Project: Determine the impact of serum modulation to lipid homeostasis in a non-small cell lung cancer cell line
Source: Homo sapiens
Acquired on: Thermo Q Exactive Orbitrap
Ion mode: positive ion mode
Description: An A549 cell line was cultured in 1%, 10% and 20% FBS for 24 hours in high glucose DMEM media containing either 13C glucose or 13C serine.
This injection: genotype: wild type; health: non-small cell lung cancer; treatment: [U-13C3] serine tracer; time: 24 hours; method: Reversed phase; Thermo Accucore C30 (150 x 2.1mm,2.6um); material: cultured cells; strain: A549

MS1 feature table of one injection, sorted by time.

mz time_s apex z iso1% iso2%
297.082 108 9.7e4 - - -
542.390 108 8.7e4 - - -
674.504 109 4.9e5 1 33 7
732.546 109 3.8e5 - - -
426.342 109 9.6e4 - - -
690.499 109 8.5e4 1 46 -
454.337 110 1.2e5 - - -
267.171 110 1.2e5 - - -
514.395 111 1.1e5 - - -
730.530 111 1.2e5 - - -
788.572 111 8.2e4 - - -
396.295 112 2.7e5 - - -
790.588 112 2.3e5 1 41 -
338.253 112 2.1e5 1 15 -
572.398 112 9.5e4 - - -
554.176 112 7.7e4 - - -
733.549 113 1.3e5 - - -
223.063 113 1.1e5 - - -
602.447 114 1.4e5 1 35 -
646.473 116 1.0e5 1 36 -
341.108 117 9.2e4 - - -
462.353 118 7.9e4 - - -
848.629 119 1.2e5 1 48 -
291.177 119 2.8e5 - - -
383.116 121 1.6e5 - - -
243.183 122 1.2e5 2 29 -
469.168 123 8.0e4 - - -
645.272 124 3.3e5 - - -
519.241 124 1.9e5 - - -
529.225 126 8.4e4 - - -
267.145 127 1.2e5 - - -
203.052 127 4.0e5 - - -
418.206 127 1.0e5 - - -
271.115 128 2.4e5 - - -
575.256 128 3.1e5 - - -
281.106 128 2.3e5 - - -
646.275 128 9.5e4 - - -
204.123 129 2.8e5 - - -
226.045 129 1.5e5 - - -
306.154 129 1.5e5 - - -
389.250 129 1.4e5 - - -
343.136 129 1.2e5 - - -
305.156 129 1.1e5 - - -
300.201 129 8.3e4 - - -
293.099 129 1.5e5 - - -
411.093 129 1.1e5 - - -
251.089 129 1.1e5 - - -
392.264 129 8.5e4 - - -
242.100 130 2.1e5 - - -
205.068 130 2.1e5 - - -
261.011 130 1.7e5 - - -
264.144 130 1.1e5 - - -
344.227 130 8.7e4 - - -
485.358 130 8.7e4 - - -
349.205 130 8.0e4 - - -
272.149 131 4.9e5 - - -
351.141 131 4.3e5 - - -
246.170 131 3.9e5 - - -
337.125 131 3.4e5 - - -
218.138 131 3.4e5 - - -
220.118 131 2.9e5 - - -
381.152 131 2.9e5 - - -
260.149 131 2.8e5 - - -
329.157 131 2.7e5 - - -
302.159 131 2.2e5 - - -
276.144 131 2.1e5 - - -
278.159 131 1.8e5 - - -
234.133 131 1.4e5 - - -
354.160 131 1.4e5 - - -
249.109 131 1.3e5 - - -
340.144 131 1.2e5 - - -
423.162 131 1.0e5 - - -
249.061 131 1.0e5 - - -
335.110 131 9.8e4 - - -
283.115 131 4.7e5 - - -
277.104 131 4.5e5 - - -
327.141 131 4.2e5 - - -
253.104 131 4.1e5 - - -
265.104 131 4.1e5 - - -
388.233 131 4.0e5 - - -
262.165 131 3.8e5 - - -
332.170 131 2.8e5 - - -
307.115 131 2.6e5 - - -
311.110 131 2.4e5 - - -
363.141 131 2.0e5 - - -
367.136 131 1.9e5 - - -
402.212 131 1.8e5 - - -
261.130 131 1.7e5 - - -
387.199 131 1.6e5 - - -
362.181 131 1.5e5 - - -
460.253 131 1.5e5 - - -
252.180 131 1.4e5 - - -
209.117 131 1.4e5 - - -
226.951 131 1.4e5 - - -
349.125 131 1.4e5 - - -
221.117 131 1.3e5 - - -
301.140 131 9.8e4 - - -
450.233 131 8.0e4 - - -
246.094 131 7.9e4 - - -
281.135 132 4.9e5 - - -
280.092 132 3.9e5 - - -
390.212 132 3.2e5 - - -
405.188 132 1.8e5 - - -
239.089 132 1.7e5 - - -
413.178 132 1.7e5 - - -
323.110 132 1.6e5 - - -
313.125 132 1.5e5 - - -
267.156 132 1.4e5 - - -
353.120 132 1.2e5 - - -
379.136 132 1.2e5 - - -
374.180 132 1.2e5 - - -
225.034 132 9.8e4 - - -
527.246 132 9.4e4 - - -
240.180 132 9.2e4 - - -
341.266 132 8.1e4 - - -
297.130 132 6.3e5 - - -
269.136 132 4.1e5 - - -
281.099 132 2.9e5 - - -
267.131 132 2.3e5 - - -
393.152 132 1.8e5 - - -
361.162 132 1.5e5 - - -
314.159 132 1.4e5 - - -
356.206 132 1.3e5 - - -
495.219 132 1.2e5 - - -
419.167 132 1.0e5 - - -
297.094 132 1.0e5 - - -
341.120 132 9.3e4 - - -
400.202 132 9.2e4 - - -
393.297 132 8.6e4 - - -
379.172 133 5.4e5 - - -
335.146 133 4.9e5 - - -
321.131 133 4.8e5 - - -
307.151 133 4.7e5 - - -
217.104 133 4.5e5 - - -
266.196 133 3.2e5 - - -
467.225 133 2.6e5 - - -
273.167 133 2.4e5 - - -
427.193 133 2.1e5 - - -
319.151 133 2.0e5 - - -
449.214 133 1.6e5 - - -
319.115 133 1.6e5 - - -
205.097 133 1.4e5 - - -
437.178 133 1.3e5 - - -
342.160 133 1.3e5 - - -
333.130 133 1.2e5 - - -
384.207 133 1.2e5 - - -
553.262 133 1.1e5 - - -
435.234 133 1.1e5 - - -
523.251 133 1.1e5 - - -
229.107 133 1.0e5 - - -
321.110 133 9.6e4 - - -
216.922 133 8.6e4 - - -
439.230 134 5.3e5 - - -
291.120 134 3.9e5 - - -
305.193 134 3.2e5 - - -
215.125 134 2.8e5 - - -
407.167 134 2.2e5 - - -
421.183 134 2.1e5 - - -
299.110 134 1.6e5 - - -
263.125 134 1.6e5 - - -
479.225 134 1.4e5 - - -
312.149 134 1.3e5 - - -
485.235 134 1.2e5 - - -
280.211 134 1.2e5 - - -
433.183 134 1.1e5 - - -
231.122 134 8.8e4 - - -
365.157 134 5.2e5 - - -
395.167 134 3.9e5 - - -
251.125 134 3.4e5 - - -
258.170 134 2.7e5 - - -
369.152 134 2.5e5 - - -
469.240 134 2.4e5 - - -
305.135 134 2.4e5 - - -
210.050 134 2.3e5 - - -
285.130 134 2.2e5 - - -
435.199 134 2.1e5 - - -
381.131 134 2.0e5 - - -
372.201 134 1.9e5 - - -
253.140 134 1.9e5 - - -
255.122 134 1.7e5 - - -
213.112 134 1.3e5 - - -
411.162 134 1.3e5 - - -
342.191 134 1.3e5 - - -
541.262 134 1.3e5 - - -
335.189 134 1.2e5 - - -
437.157 134 1.1e5 - - -
357.151 134 9.3e4 - - -
441.173 134 8.8e4 - - -
225.111 134 8.4e4 - - -
463.193 134 8.2e4 - - -
397.183 135 6.3e5 1 16 -
423.198 135 4.3e5 - - -
276.180 135 4.0e5 - - -
311.089 135 3.9e5 - - -
244.154 135 2.3e5 - - -
401.214 135 2.3e5 - - -
416.227 135 2.1e5 - - -
237.109 135 1.7e5 - - -
367.115 135 1.5e5 - - -
307.094 135 1.4e5 - - -
371.167 135 1.4e5 - - -
318.155 135 1.3e5 - - -
509.235 135 1.2e5 - - -
259.154 135 1.1e5 - - -
235.133 135 1.1e5 - - -
409.183 135 4.1e5 - - -
495.256 135 2.3e5 - - -
411.141 135 1.8e5 - - -
347.146 135 1.5e5 - - -
429.209 135 1.2e5 - - -
471.220 135 1.2e5 - - -
389.157 135 1.1e5 - - -
355.172 136 6.2e5 - - -
385.183 136 5.8e5 - - -
304.175 136 5.7e5 - - -
299.146 136 3.0e5 - - -
377.157 136 2.3e5 - - -
283.153 136 2.3e5 - - -
269.099 136 2.3e5 - - -
256.154 136 1.7e5 - - -
355.136 136 1.6e5 - - -
288.144 136 1.3e5 - - -
353.099 136 1.3e5 - - -
541.298 136 1.1e5 - - -
273.133 136 1.1e5 - - -
287.149 136 1.1e5 - - -
431.167 136 1.1e5 - - -
447.199 136 1.0e5 - - -
562.322 136 1.0e5 - - -
332.206 137 6.2e5 - - -
392.227 137 5.7e5 - - -
293.135 137 5.5e5 - - -
432.259 137 5.3e5 - - -
411.199 137 5.2e5 - - -
316.175 137 4.8e5 - - -
327.177 137 4.8e5 - - -
374.217 137 4.8e5 - - -
355.115 137 4.6e5 - - -
288.180 137 4.5e5 - - -
313.162 137 4.3e5 - - -
343.172 137 4.2e5 - - -
321.167 137 4.0e5 - - -
407.204 137 3.9e5 - - -
360.201 137 3.9e5 - - -
300.180 137 3.9e5 - - -
404.227 137 3.8e5 - - -
295.094 137 3.7e5 - - -
292.175 137 3.7e5 - - -
453.209 137 3.4e5 - - -
344.206 137 3.1e5 - - -
346.186 137 3.0e5 - - -
423.235 137 3.0e5 - - -
306.191 137 2.9e5 - - -
462.269 137 2.9e5 - - -
350.217 137 2.8e5 - - -
286.164 137 2.8e5 - - -
451.230 137 2.7e5 - - -
316.212 137 2.7e5 - - -
313.104 137 2.6e5 - - -
248.149 137 2.5e5 - - -
376.196 137 2.4e5 - - -
257.138 137 2.2e5 - - -
391.172 137 2.2e5 - - -
337.104 137 2.1e5 - - -
314.196 137 2.1e5 - - -
386.217 137 2.1e5 - - -
497.235 137 2.1e5 - - -
271.154 137 2.1e5 - - -
318.227 137 2.0e5 - - -
297.169 137 2.0e5 - - -
322.186 137 1.9e5 - - -
358.186 137 1.8e5 - - -
315.180 137 1.8e5 - - -
283.094 137 1.7e5 - - -
293.078 137 1.7e5 - - -
299.185 137 1.6e5 - - -
446.238 137 1.6e5 - - -
344.170 137 1.4e5 - - -
432.222 137 1.3e5 - - -
415.193 137 1.3e5 - - -
299.089 137 1.3e5 - - -
275.168 137 1.3e5 - - -
535.215 137 1.2e5 - - -
223.094 137 1.2e5 - - -
246.133 137 1.1e5 - - -
375.178 137 1.1e5 - - -
366.196 137 9.4e4 - - -
339.178 137 5.9e5 - - -
309.167 137 5.8e5 - - -
369.131 137 4.2e5 - - -
437.214 137 4.2e5 - - -
363.177 137 4.1e5 - - -
349.162 137 4.1e5 - - -
427.230 137 3.7e5 - - -
483.256 137 3.3e5 - - -
325.105 137 2.8e5 - - -
443.225 137 2.7e5 - - -
430.243 137 2.3e5 - - -
497.272 137 2.3e5 - - -
439.193 137 2.3e5 - - -
359.146 137 2.2e5 - - -
415.230 137 1.7e5 - - -
265.111 137 1.7e5 - - -
425.178 137 1.6e5 - - -
457.204 137 1.6e5 - - -
493.240 137 1.6e5 - - -
465.209 137 1.6e5 - - -
478.264 137 1.6e5 - - -
455.261 137 1.5e5 - - -
518.296 137 1.5e5 - - -
329.195 137 1.5e5 - - -
419.203 137 1.4e5 - - -
397.126 137 1.4e5 - - -
490.264 137 1.4e5 - - -
333.167 137 1.3e5 - - -
509.271 137 1.2e5 - - -
459.256 137 1.2e5 - - -
272.185 137 1.2e5 - - -
229.143 137 1.2e5 - - -
515.282 137 1.1e5 - - -
387.235 137 1.1e5 - - -
281.078 137 1.1e5 - - -
245.138 137 1.1e5 - - -
385.126 137 1.1e5 - - -
407.146 137 1.0e5 - - -
443.167 137 1.0e5 - - -
249.148 137 9.4e4 - - -
513.266 138 2.3e5 - - -
293.172 138 1.9e5 - - -
400.232 138 1.8e5 - - -
388.196 138 1.5e5 - - -
265.143 138 1.3e5 - - -
525.266 138 1.3e5 - - -
426.218 138 1.2e5 - - -
548.306 138 1.0e5 - - -
546.327 138 9.9e4 - - -
423.141 138 9.8e4 - - -
507.256 138 9.7e4 - - -
395.204 138 5.2e5 1 17 -
455.225 138 4.4e5 - - -
353.193 138 4.4e5 - - -
393.188 138 4.2e5 - - -
421.219 138 2.9e5 - - -
511.251 138 2.1e5 - - -
349.198 138 1.8e5 - - -
451.193 138 1.8e5 - - -
225.112 138 1.7e5 - - -
483.220 138 1.5e5 - - -
473.235 138 1.4e5 - - -
527.282 138 1.3e5 - - -
615.403 138 1.3e5 - - -
370.192 138 1.3e5 - - -
557.293 138 1.2e5 - - -
260.185 138 1.2e5 - - -
303.199 138 1.2e5 - - -
400.202 138 1.1e5 - - -
469.204 138 1.1e5 - - -
363.214 138 1.0e5 - - -
358.134 138 1.0e5 - - -
347.183 138 9.7e4 - - -
477.245 138 9.5e4 - - -
323.089 138 9.4e4 - - -
409.219 139 4.2e5 - - -
385.219 139 2.4e5 - - -
425.157 139 2.2e5 - - -
453.245 139 2.1e5 - - -
227.128 139 1.9e5 - - -
444.259 139 1.7e5 - - -
279.159 139 1.6e5 - - -
527.225 139 1.3e5 - - -
370.222 139 1.3e5 - - -
553.298 139 1.2e5 - - -
405.224 139 1.2e5 - - -
328.175 139 1.1e5 - - -
511.287 139 1.0e5 - - -
383.167 139 6.1e5 1 15 -
330.191 139 4.0e5 - - -
290.196 139 3.1e5 - - -
341.194 139 2.9e5 - - -
335.183 139 2.6e5 - - -
311.183 139 2.3e5 - - -
323.183 139 2.3e5 - - -
409.162 139 2.3e5 - - -
309.110 139 2.2e5 - - -
506.296 139 2.1e5 - - -
377.193 139 2.0e5 - - -
343.209 139 1.7e5 - - -
301.164 139 1.6e5 - - -
391.209 139 1.6e5 - - -
479.261 139 1.5e5 - - -
504.280 139 1.5e5 - - -
211.133 139 1.4e5 - - -
340.123 139 1.2e5 - - -
431.204 139 8.8e4 - - -
365.193 140 6.2e5 - - -
441.209 140 5.1e5 - - -
353.136 140 4.2e5 - - -
358.222 140 4.1e5 - - -
448.254 140 3.9e5 - - -
413.214 140 3.9e5 - - -
